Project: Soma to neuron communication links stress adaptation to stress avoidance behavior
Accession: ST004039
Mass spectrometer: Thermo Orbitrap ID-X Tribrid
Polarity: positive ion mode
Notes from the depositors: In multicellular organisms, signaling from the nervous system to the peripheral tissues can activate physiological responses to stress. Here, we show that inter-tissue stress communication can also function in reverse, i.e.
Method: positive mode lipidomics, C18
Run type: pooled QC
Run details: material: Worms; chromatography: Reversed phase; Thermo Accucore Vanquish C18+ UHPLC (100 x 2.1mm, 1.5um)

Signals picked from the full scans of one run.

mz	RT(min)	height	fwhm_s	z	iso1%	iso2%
448.291	15.20	3.5e5	29	1	25	-
432.296	15.20	2.3e5	29	-	-	-
378.249	15.20	1.6e5	27	-	-	-
674.629	15.22	1.4e6	8	1	42	8
525.561	15.22	1.0e6	8	1	35	-
679.585	15.22	5.4e5	6	-	-	-
657.603	15.22	4.7e5	6	1	42	-
702.661	15.22	4.6e5	6	1	40	-
489.540	15.22	4.3e5	6	-	-	-
413.266	15.22	4.1e5	29	-	-	-
622.541	15.22	3.2e5	8	1	44	-
764.556	15.22	2.0e5	11	-	-	-
782.570	15.25	3.2e5	8	1	58	-
678.543	15.25	3.1e5	6	1	43	-
830.673	15.25	2.9e5	12	1	52	-
794.604	15.25	2.3e5	6	1	32	-
688.587	15.25	1.6e5	14	-	-	-
821.675	15.25	1.5e5	8	-	-	-
793.632	15.25	1.5e5	8	-	-	-
660.556	15.27	1.4e6	9	1	45	10
872.684	15.27	6.2e5	9	1	65	13
684.203	15.27	5.7e5	6	1	62	49
744.554	15.27	5.6e5	9	1	61	-
766.575	15.27	4.8e5	12	1	55	-
811.630	15.30	1.6e6	12	1	45	16
789.685	15.30	6.6e5	8	-	-	-
789.599	15.30	4.8e5	8	1	42	-
847.701	15.30	4.6e5	9	1	55	17
1488.136	15.30	2.0e5	8	1	91	-
1490.113	15.32	5.6e5	8	1	84	47
754.619	15.32	3.0e5	9	1	57	-
780.551	15.32	2.7e5	12	1	48	-
702.544	15.35	6.6e5	8	1	51	-
796.621	15.35	5.6e5	8	1	44	15
754.536	15.35	2.4e5	9	1	46	-
1464.098	15.35	1.7e5	6	1	89	-
850.632	15.37	1.6e6	8	1	64	17
810.598	15.37	1.3e6	9	1	52	13
788.664	15.37	2.7e5	11	-	-	-
646.541	15.40	1.6e6	8	1	48	-
672.556	15.40	3.7e5	9	1	53	-
901.712	15.40	2.2e5	18	1	56	-
544.494	15.43	5.6e5	6	1	36	-
674.573	15.43	2.6e5	6	-	-	-
651.496	15.43	2.6e5	6	-	-	-
717.591	15.45	5.8e5	8	1	45	-
726.541	15.45	1.7e5	6	-	-	-
750.540	15.48	9.4e5	9	1	47	-
738.567	15.48	6.2e5	8	1	59	24
770.569	15.48	5.0e5	9	1	75	-
766.598	15.48	3.3e5	11	-	-	-
1486.121	15.48	3.0e5	6	1	98	51
728.601	15.48	2.5e5	6	-	-	-
1432.111	15.48	2.5e5	6	-	-	-
829.679	15.48	1.9e5	9	-	-	-
1456.111	15.50	1.7e6	8	1	91	47
815.663	15.50	4.1e5	9	1	51	-
650.572	15.50	3.4e5	8	-	-	-
775.632	15.50	3.2e5	8	1	44	-
627.496	15.50	3.0e5	9	-	-	-
418.244	15.50	2.5e5	306	1	21	-
720.554	15.53	1.1e6	8	1	49	12
362.217	15.53	7.6e5	272	-	-	-
628.500	15.53	2.6e5	15	-	-	-
495.514	15.53	2.2e5	6	-	-	-
388.233	15.53	2.0e5	87	-	-	-
452.249	15.53	1.6e5	33	-	-	-
358.223	15.53	1.5e5	109	-	-	-
374.254	15.55	2.2e5	75	-	-	-
494.296	15.55	1.6e5	87	-	-	-
849.714	15.55	1.5e5	6	-	-	-
730.656	15.58	7.2e5	8	1	53	-
758.687	15.58	7.0e5	6	1	50	-
413.266	15.58	5.1e5	32	-	-	-
584.525	15.58	4.3e5	9	1	36	-
686.572	15.58	4.1e5	8	1	55	-
786.637	15.58	3.2e5	9	-	-	-
735.611	15.58	2.8e5	8	-	-	-
771.682	15.58	2.4e5	6	-	-	-
589.480	15.58	2.2e5	11	1	36	-
784.585	15.60	1.3e6	8	1	47	-
838.633	15.60	6.1e5	8	1	51	-
840.648	15.60	5.4e5	15	1	51	-
760.621	15.63	1.2e6	11	1	45	13
766.574	15.63	7.9e5	8	1	51	-
836.614	15.63	5.8e5	12	1	45	-
774.601	15.63	4.6e5	8	1	59	-
506.332	15.63	1.9e5	27	-	-	-
747.601	15.65	1.7e6	8	1	46	13
796.585	15.65	1.5e6	6	1	50	11
768.590	15.65	7.4e5	8	1	45	-
408.259	15.65	4.2e5	32	-	-	-
376.233	15.65	4.0e5	35	-	-	-
758.605	15.65	3.6e5	9	1	41	-
302.196	15.65	2.8e5	35	-	-	-
700.551	15.65	2.1e5	8	1	48	-
294.191	15.65	1.6e5	27	-	-	-
610.541	15.68	5.2e5	9	1	44	-
688.588	15.68	3.0e5	6	-	-	-
665.512	15.68	2.8e5	8	-	-	-
634.540	15.68	1.9e5	11	-	-	-
406.280	15.68	1.8e5	33	-	-	-
660.556	15.70	1.4e6	8	1	49	11
700.588	15.70	1.0e6	8	1	43	-
798.637	15.70	9.3e5	9	1	50	16
756.591	15.70	7.1e5	12	1	50	-
390.249	15.70	4.1e5	32	1	26	-
306.191	15.70	2.8e5	35	-	-	-
352.233	15.70	2.7e5	26	-	-	-
288.181	15.70	2.0e5	283	-	-	-
677.511	15.73	1.1e6	8	1	43	-
852.647	15.73	8.4e5	8	1	53	-
478.389	15.73	5.8e5	21	1	31	-
750.559	15.73	5.0e5	20	1	55	-
744.586	15.73	3.1e5	12	-	-	-
334.223	15.73	3.1e5	33	-	-	-
432.296	15.73	3.1e5	33	-	-	-
404.228	15.73	1.8e5	236	-	-	-
752.556	15.76	1.3e6	8	1	44	-
764.582	15.76	6.8e5	8	1	61	-
969.711	15.76	5.2e5	6	1	53	-
817.679	15.76	4.6e5	6	1	55	-
792.612	15.76	1.6e5	8	-	-	-
697.365	15.78	6.6e5	8	-	-	-
494.493	15.78	2.9e5	6	-	-	-
831.695	15.78	2.5e5	9	1	66	-
761.653	15.81	1.3e6	9	1	50	12
596.561	15.81	1.2e6	8	1	39	-
808.585	15.81	9.5e5	8	1	58	-
720.554	15.81	7.2e5	6	1	30	-
578.551	15.81	5.7e5	8	1	39	-
686.593	15.81	3.0e5	9	1	44	-
636.571	15.81	2.6e5	6	-	-	-
619.546	15.81	2.3e5	6	-	-	-
618.543	15.81	1.8e5	8	-	-	-
1492.130	15.83	9.3e5	8	1	94	48
768.551	15.83	5.5e5	11	1	47	-
1446.127	15.83	3.5e5	8	1	102	51
826.632	15.83	3.3e5	9	-	-	-
791.628	15.83	2.6e5	9	1	38	-
623.524	15.83	1.8e5	8	-	-	-
1462.119	15.86	7.6e5	5	1	86	42
834.670	15.86	4.7e5	8	1	49	-
658.562	15.86	2.8e5	11	1	47	-
798.599	15.86	2.6e5	8	1	39	-
1484.143	15.86	2.1e5	11	1	72	-
860.684	15.86	1.8e5	14	1	44	-
255.123	15.86	1.7e5	35	-	-	-
804.639	15.88	3.8e5	23	1	29	-
776.556	15.88	3.6e5	8	1	52	-
738.541	15.88	3.1e5	8	1	53	-
1472.137	15.88	2.1e5	12	-	-	-
784.585	15.91	7.5e5	8	1	53	-
648.556	15.91	6.1e5	17	1	43	-
844.689	15.91	4.3e5	8	1	55	-
814.591	15.91	1.8e5	6	-	-	-
836.613	15.93	1.1e6	9	1	56	19
791.664	15.93	8.5e5	9	1	46	14
1489.205	15.93	2.6e5	8	1	113	65
628.588	15.96	1.3e6	8	1	45	13
831.706	15.96	9.0e5	8	1	54	19
760.621	15.96	6.9e5	9	1	49	14
610.541	15.98	5.8e5	6	1	49	-
852.647	15.98	5.0e5	8	1	48	-
773.615	15.98	4.3e5	6	-	-	-
829.651	15.98	3.4e5	17	1	29	-
773.713	15.98	2.2e5	8	-	-	-
755.651	16.01	5.0e5	6	1	37	-
664.588	16.01	4.3e5	8	1	42	-
641.511	16.01	3.5e5	8	1	35	-
700.645	16.01	2.8e5	6	-	-	-
1494.233	16.01	1.5e5	9	-	-	-
742.656	16.03	1.6e6	8	1	49	-
766.574	16.03	8.6e5	8	1	48	-
796.585	16.03	5.3e5	8	-	-	-
740.640	16.03	2.3e5	6	-	-	-
257.138	16.03	1.5e5	234	-	-	-
511.508	16.06	1.8e6	6	1	34	-
764.582	16.06	6.1e5	8	1	46	-
556.566	16.06	5.6e5	6	-	-	-
433.477	16.06	4.5e5	6	-	-	-
493.498	16.06	3.6e5	6	-	-	-
792.613	16.06	2.3e5	6	-	-	-
622.577	16.06	1.6e5	6	-	-	-
835.690	16.08	1.0e6	9	1	61	14
598.541	16.08	5.2e5	8	1	37	-
684.614	16.08	3.1e5	5	-	-	-
759.637	16.08	2.1e5	8	-	-	-
756.707	16.11	8.9e5	8	1	61	14
712.645	16.11	8.9e5	8	1	48	-
808.627	16.11	8.6e5	11	1	53	17
525.561	16.11	3.9e5	6	1	45	-
325.201	16.11	1.8e5	88	-	-	-
408.223	16.11	1.7e5	219	-	-	-
728.676	16.11	1.7e5	6	-	-	-
691.585	16.14	1.4e6	8	1	47	-
831.703	16.14	1.0e6	8	1	54	-
1356.229	16.14	9.1e5	6	-	-	-
497.529	16.14	6.5e5	6	1	38	-
825.645	16.14	5.0e5	9	1	48	-
461.508	16.14	3.9e5	6	-	-	-
770.723	16.14	3.8e5	6	-	-	-
1360.181	16.14	3.7e5	6	-	-	-
624.593	16.14	2.6e5	8	-	-	-
873.750	16.14	1.6e5	6	-	-	-
776.616	16.16	1.4e6	8	1	53	13
800.616	16.16	3.2e5	8	-	-	-
772.666	16.16	2.8e5	6	-	-	-
1142.645	16.16	2.5e5	9	1	104	58
1434.124	16.16	2.3e5	6	1	96	98
812.653	16.16	2.3e5	8	1	52	-
857.682	16.19	3.3e5	6	1	50	-
738.541	16.19	3.2e5	8	1	48	-
778.572	16.19	1.9e5	6	-	-	-
1170.676	16.19	1.7e5	9	1	72	-
686.572	16.21	8.0e5	9	1	50	-
406.244	16.21	4.8e5	53	-	-	-
615.497	16.21	3.7e5	6	1	39	-
638.572	16.21	2.9e5	6	-	-	-
325.274	16.21	2.2e5	8	-	-	-
418.280	16.21	2.1e5	35	-	-	-
610.541	16.24	1.6e6	8	-	-	-
741.554	16.24	1.2e6	8	-	-	-
840.647	16.24	8.1e5	9	1	52	12
784.585	16.24	4.5e5	8	1	51	-
681.484	16.24	4.0e5	11	1	37	-
643.530	16.24	3.7e5	6	-	-	-
341.305	16.24	3.6e5	6	-	-	-
701.583	16.24	3.6e5	6	1	42	-
743.553	16.24	3.5e5	6	1	67	-
348.202	16.24	2.2e5	205	-	-	-
434.238	16.24	1.9e5	154	-	-	-
709.515	16.24	1.7e5	38	-	-	-
462.306	16.26	2.3e5	36	-	-	-
687.633	16.29	5.1e5	8	-	-	-
672.650	16.29	4.3e5	11	1	42	-
676.530	16.29	3.2e5	6	1	48	-
507.550	16.29	2.9e5	6	-	-	-
794.567	16.29	2.9e5	8	1	44	-
700.682	16.29	2.0e5	6	-	-	-
655.624	16.29	1.8e5	11	-	-	-
658.562	16.29	1.8e5	6	-	-	-
760.585	16.31	1.8e6	8	1	44	14
818.671	16.31	1.3e6	6	1	45	-
966.772	16.31	4.1e5	6	1	66	-
708.512	16.31	3.9e5	38	-	-	-
857.671	16.31	2.8e5	9	-	-	-
704.559	16.34	7.7e5	8	1	49	-
611.544	16.34	7.1e5	14	-	-	-
790.632	16.34	5.9e5	9	1	47	-
800.653	16.34	4.6e5	8	1	55	-
768.591	16.34	3.2e5	9	1	63	-
575.503	16.34	2.9e5	6	-	-	-
299.258	16.34	2.8e5	6	-	-	-
588.558	16.34	2.7e5	6	-	-	-
724.489	16.36	1.4e6	8	1	50	-
1488.173	16.36	1.2e6	6	1	82	45
633.616	16.36	8.8e5	8	1	36	-
766.572	16.36	8.4e5	8	1	42	-
1198.090	16.36	3.6e5	6	-	-	-
604.578	16.36	3.6e5	6	-	-	-
852.648	16.36	3.4e5	6	1	43	-
690.604	16.36	3.0e5	8	1	43	-
850.630	16.36	2.2e5	11	1	68	-
570.546	16.36	1.9e5	6	1	43	-
667.528	16.36	1.7e5	9	1	61	-
845.711	16.36	1.7e5	8	-	-	-
674.572	16.39	1.2e6	8	1	45	-
810.601	16.39	5.4e5	6	1	63	-
886.701	16.39	2.3e5	6	-	-	-
702.602	16.39	1.7e5	8	-	-	-
1462.158	16.41	1.0e6	6	1	96	49
824.613	16.41	5.6e5	9	1	57	-
860.685	16.41	5.0e5	8	1	54	-
796.619	16.41	3.4e5	8	1	58	-
761.617	16.41	2.9e5	8	1	56	-
833.694	16.41	1.9e5	6	-	-	-
740.582	16.44	1.4e6	6	1	50	-
787.669	16.44	1.3e6	8	1	50	-
740.557	16.44	7.8e5	8	1	51	-
768.613	16.44	7.1e5	6	1	58	-
1436.142	16.44	6.5e5	6	1	95	-
625.560	16.46	3.7e5	8	-	-	-
648.556	16.49	2.4e5	11	1	47	-
822.601	16.51	1.3e6	6	1	62	-
784.702	16.51	1.1e6	6	1	55	-
756.671	16.51	5.5e5	5	1	39	-
770.652	16.51	5.2e5	8	-	-	-
778.572	16.51	2.0e5	6	-	-	-
890.650	16.51	1.9e5	14	-	-	-
683.582	16.54	1.4e6	6	1	46	-
726.624	16.54	1.3e6	6	1	55	-
511.508	16.54	1.2e6	6	1	32	-
580.566	16.54	5.9e5	8	1	36	-
1487.161	16.54	3.1e5	5	-	-	-
562.555	16.54	1.7e5	6	-	-	-
702.567	16.57	6.2e5	6	1	30	65
1413.149	16.57	5.8e5	6	1	95	-
840.646	16.57	4.9e5	6	1	48	-
871.698	16.57	4.5e5	6	-	-	-
1490.152	16.57	4.4e5	6	1	98	47
1474.157	16.57	4.3e5	8	1	99	-
899.729	16.57	2.7e5	5	-	-	-
664.551	16.57	2.4e5	6	-	-	-
891.654	16.57	1.7e5	14	-	-	-
798.600	16.59	1.0e6	8	1	46	-
632.559	16.59	6.6e5	8	1	44	-
1340.144	16.59	6.3e5	6	1	113	50
831.695	16.59	6.2e5	9	1	54	-
668.630	16.59	4.7e5	6	-	-	-
655.634	16.59	4.2e5	8	1	47	-
731.535	16.59	4.1e5	8	-	-	-
788.629	16.59	2.3e5	8	-	-	-
790.632	16.62	9.3e5	8	1	61	17
768.590	16.62	7.2e5	8	1	53	-
770.606	16.62	7.1e5	8	1	48	-
730.540	16.62	5.3e5	9	1	27	-
568.530	16.62	4.4e5	5	-	-	-
1482.123	16.62	3.0e5	8	1	105	51
379.216	16.62	1.6e5	173	-	-	-
547.470	16.64	9.9e5	6	1	34	-
583.541	16.64	9.5e5	6	1	40	-
612.594	16.64	4.1e5	11	1	43	-
652.588	16.64	3.7e5	11	1	48	-
339.289	16.64	2.6e5	11	-	-	-
598.541	16.64	2.1e5	8	-	-	-
325.274	16.64	1.9e5	6	-	-	-
626.536	16.64	1.6e5	6	-	-	-
629.512	16.67	5.6e5	11	1	42	-
805.679	16.67	2.0e5	9	-	-	-
341.196	16.67	1.5e5	260	-	-	-
436.342	16.69	1.8e6	14	1	30	-
664.585	16.69	7.2e5	8	1	42	-
413.266	16.69	6.7e5	12	-	-	-
478.389	16.69	5.9e5	12	-	-	-
687.661	16.69	4.0e5	6	-	-	-
866.663	16.69	2.6e5	8	1	67	-
449.338	16.69	1.8e5	70	-	-	-
846.661	16.69	1.8e5	14	-	-	-
843.694	16.69	1.6e5	11	1	60	-
674.572	16.72	9.8e5	8	1	44	-
565.567	16.72	9.7e5	8	1	36	-
809.651	16.72	5.2e5	8	1	49	-
330.228	16.72	1.7e5	236	-	-	-
702.603	16.72	1.6e5	6	-	-	-
786.601	16.74	1.1e6	8	1	55	-
766.598	16.74	1.0e6	6	1	57	-
776.580	16.74	8.4e5	11	1	45	-
610.625	16.74	5.6e5	8	-	-	-
832.687	16.74	5.5e5	6	-	-	-
1024.733	16.74	5.2e5	6	1	58	38
804.611	16.74	5.1e5	8	1	55	-
842.663	16.74	4.8e5	8	1	64	17
794.629	16.74	4.0e5	6	1	58	-
589.519	16.74	3.2e5	6	-	-	-
623.620	16.74	2.8e5	6	-	-	-
781.535	16.74	1.7e5	8	-	-	-
746.606	16.77	1.7e6	6	1	48	-
540.535	16.77	9.5e5	8	1	40	-
849.705	16.77	9.2e5	8	1	55	-
821.698	16.77	3.2e5	12	-	-	-
817.608	16.77	2.4e5	11	1	53	-
782.567	16.77	2.1e5	11	-	-	-
1492.167	16.79	8.4e5	8	1	94	40
1488.172	16.79	6.6e5	9	1	70	48
782.649	16.79	6.0e5	8	1	60	-
706.575	16.79	5.5e5	8	1	46	-
845.719	16.79	2.9e5	8	-	-	-
822.642	16.79	1.9e5	9	-	-	-
754.572	16.82	1.5e6	12	1	51	-
833.710	16.82	4.2e5	8	1	48	-
662.572	16.82	4.1e5	6	1	38	-
878.663	16.82	2.3e5	8	-	-	-
591.571	16.82	2.1e5	8	-	-	-
777.649	16.82	1.9e5	8	1	53	-
762.637	16.82	1.7e5	6	-	-	-
732.624	16.84	6.5e5	8	-	-	-
548.504	16.84	5.7e5	8	-	-	-
874.700	16.84	3.3e5	8	1	43	-
875.732	16.84	2.7e5	6	1	59	-
786.636	16.84	2.0e5	8	1	65	-
848.685	16.84	1.9e5	6	-	-	-
869.676	16.84	1.9e5	11	-	-	-
732.534	16.84	1.6e5	8	-	-	-
839.661	16.87	8.3e5	9	1	53	14
716.582	16.87	1.7e5	17	-	-	-
1486.154	16.87	1.7e5	9	1	100	-
798.601	16.90	4.7e5	8	1	51	-
674.572	16.92	1.1e6	6	1	49	-
854.666	16.95	5.7e5	11	1	51	25
745.621	16.95	4.4e5	8	1	56	-
678.567	16.95	3.7e5	11	1	43	-
748.585	16.95	3.5e5	8	-	-	-
884.673	16.95	2.1e5	8	1	57	-
784.621	16.95	2.0e5	6	-	-	-
706.598	16.95	1.8e5	11	-	-	-
650.572	16.97	1.7e6	9	1	45	10
678.603	16.97	3.5e5	9	-	-	-
655.527	16.97	3.4e5	8	-	-	-
877.745	16.97	3.0e5	8	-	-	-
